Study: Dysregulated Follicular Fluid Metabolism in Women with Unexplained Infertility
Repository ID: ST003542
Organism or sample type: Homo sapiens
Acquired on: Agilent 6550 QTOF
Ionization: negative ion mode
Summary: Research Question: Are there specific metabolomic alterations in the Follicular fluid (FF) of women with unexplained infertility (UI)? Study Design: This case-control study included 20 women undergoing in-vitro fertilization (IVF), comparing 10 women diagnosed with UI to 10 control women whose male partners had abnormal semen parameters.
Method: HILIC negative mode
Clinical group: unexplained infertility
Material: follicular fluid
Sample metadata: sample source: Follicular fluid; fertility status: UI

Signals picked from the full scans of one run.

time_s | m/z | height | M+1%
976 | 348.8744 | 7.0e2 | -
976 | 147.0084 | 6.8e2 | -
976 | 169.8336 | 6.8e2 | -
976 | 329.0026 | 6.7e2 | -
976 | 352.9990 | 6.6e2 | -
976 | 279.9950 | 6.3e2 | -
976 | 277.9321 | 6.2e2 | -
976 | 171.8319 | 4.7e2 | -
976 | 124.0151 | 4.4e2 | -
976 | 271.0218 | 4.3e2 | -
976 | 418.0735 | 4.3e2 | -
976 | 108.0225 | 4.2e2 | -
976 | 302.0795 | 3.6e2 | -
978 | 186.0548 | 1.2e3 | -
978 | 183.0924 | 1.1e3 | -
978 | 252.9915 | 1.1e3 | -
978 | 222.9938 | 1.1e3 | -
978 | 146.9841 | 1.0e3 | -
978 | 358.9937 | 1.0e3 | -
978 | 202.9977 | 9.9e2 | -
978 | 194.0464 | 8.4e2 | -
978 | 495.2983 | 7.8e2 | -
978 | 144.0461 | 7.8e2 | -
978 | 296.9910 | 7.4e2 | -
978 | 284.9983 | 7.3e2 | -
978 | 192.8902 | 7.2e2 | -
978 | 156.0813 | 6.9e2 | -
978 | 182.9875 | 6.8e2 | -
978 | 157.0785 | 6.6e2 | -
978 | 112.9870 | 6.1e2 | -
978 | 365.0012 | 5.4e2 | -
978 | 381.0195 | 5.4e2 | -
978 | 396.9932 | 4.3e2 | -
978 | 371.8672 | 4.2e2 | -
981 | 337.8989 | 1.1e3 | -
981 | 401.0042 | 1.0e3 | -
981 | 332.9166 | 1.0e3 | -
981 | 190.9951 | 9.9e2 | -
981 | 327.0051 | 8.8e2 | -
981 | 405.0156 | 8.5e2 | -
981 | 278.9906 | 8.3e2 | -
981 | 208.9861 | 8.1e2 | -
981 | 319.0012 | 7.7e2 | -
981 | 140.9948 | 7.5e2 | -
981 | 168.9619 | 7.4e2 | -
981 | 215.9136 | 7.1e2 | -
981 | 314.9876 | 6.2e2 | -
981 | 190.8936 | 5.3e2 | -
981 | 403.0003 | 5.3e2 | -
981 | 436.9749 | 4.3e2 | -
984 | 186.9993 | 1.3e3 | -
984 | 264.9912 | 1.2e3 | -
984 | 178.9924 | 1.1e3 | -
984 | 387.0157 | 1.1e3 | -
984 | 306.9999 | 1.0e3 | -
984 | 272.9982 | 9.6e2 | -
984 | 230.9865 | 9.4e2 | -
984 | 308.9971 | 9.2e2 | -
984 | 222.9978 | 9.1e2 | -
984 | 323.0038 | 9.0e2 | -
984 | 336.9908 | 8.1e2 | -
984 | 351.0049 | 7.4e2 | -
984 | 351.1262 | 7.3e2 | -
984 | 233.0050 | 7.0e2 | -
984 | 253.0190 | 6.6e2 | -
984 | 271.9016 | 5.6e2 | -
984 | 397.0211 | 5.4e2 | -
984 | 275.9357 | 5.3e2 | -
984 | 329.9235 | 5.2e2 | -
984 | 403.0075 | 4.9e2 | -
984 | 607.2662 | 3.0e2 | -
987 | 218.9128 | 1.2e3 | -
987 | 240.9902 | 1.2e3 | -
987 | 304.9867 | 9.3e2 | -
987 | 419.0246 | 7.9e2 | -
987 | 142.9925 | 7.5e2 | -
987 | 423.0095 | 6.3e2 | -
987 | 272.8920 | 6.3e2 | -
987 | 361.0113 | 6.3e2 | -
987 | 433.0131 | 6.0e2 | -
987 | 437.0202 | 5.9e2 | -
987 | 385.0310 | 4.5e2 | -
987 | 109.0286 | 4.1e2 | -
987 | 443.0077 | 3.8e2 | -
988 | 269.0019 | 1.3e3 | -
988 | 373.0082 | 1.2e3 | -
988 | 224.9965 | 1.1e3 | -
988 | 138.9188 | 7.9e2 | -
988 | 142.0144 | 7.0e2 | -
988 | 331.9164 | 5.7e2 | -
988 | 302.9291 | 4.7e2 | -
990 | 135.8937 | 1.3e3 | -
990 | 126.9038 | 1.1e3 | -
990 | 252.9423 | 1.1e3 | -
990 | 313.9032 | 1.0e3 | -
990 | 272.9386 | 9.5e2 | -
990 | 260.9987 | 9.3e2 | -
990 | 148.9501 | 6.7e2 | -
990 | 447.0590 | 4.6e2 | -
990 | 408.9951 | 4.3e2 | -
